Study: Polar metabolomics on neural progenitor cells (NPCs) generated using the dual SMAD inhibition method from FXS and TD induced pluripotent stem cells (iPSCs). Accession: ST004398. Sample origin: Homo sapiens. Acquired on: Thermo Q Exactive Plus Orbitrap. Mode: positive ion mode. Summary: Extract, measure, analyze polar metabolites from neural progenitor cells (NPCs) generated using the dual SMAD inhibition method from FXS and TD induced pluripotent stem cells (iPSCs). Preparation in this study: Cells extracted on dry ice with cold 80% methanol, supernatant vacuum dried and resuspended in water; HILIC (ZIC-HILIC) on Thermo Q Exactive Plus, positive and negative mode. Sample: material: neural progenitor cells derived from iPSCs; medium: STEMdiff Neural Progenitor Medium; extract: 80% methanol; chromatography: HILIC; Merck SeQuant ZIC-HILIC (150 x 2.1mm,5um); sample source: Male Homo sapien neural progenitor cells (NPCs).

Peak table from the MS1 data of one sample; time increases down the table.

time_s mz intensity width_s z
30 203.121 5.3e4 12 -
30 440.358 4.4e4 14 -
30 226.216 4.2e4 9 -
30 79.042 3.6e4 13 -
33 171.156 5.6e4 29 -
33 186.113 4.4e4 33 -
35 125.090 5.4e4 26 -
35 215.175 5.2e4 63 -
35 189.114 5.0e4 7 -
35 140.107 4.9e4 16 -
35 170.137 4.8e4 37 -
36 211.144 3.7e4 9 -
38 256.169 5.7e4 19 -
38 400.168 4.2e4 12 -
38 235.180 3.6e4 9 -
39 108.064 4.5e4 14 -
39 257.150 4.4e4 30 -
39 267.159 4.1e4 13 -
39 171.143 4.0e4 13 -
39 116.062 3.7e4 7 -
40 193.142 6.1e4 62 -
40 199.108 5.1e4 14 -
40 93.041 4.9e4 82 -
40 351.162 4.1e4 26 -
40 252.159 4.1e4 43 -
43 101.071 2.4e5 101 -
43 99.067 4.0e4 30 -
43 185.154 3.6e4 14 -
45 352.182 5.6e4 17 -
45 130.155 4.2e4 13 -
45 708.511 3.8e4 9 -
45 117.074 3.5e4 13 -
45 135.044 3.4e4 14 -
46 327.078 5.1e4 39 -
46 404.236 4.9e4 35 -
46 115.050 4.3e4 14 -
48 171.157 6.7e4 37 -
48 195.138 4.5e4 11 -
49 130.164 6.8e4 49 -
49 680.480 5.5e4 37 -
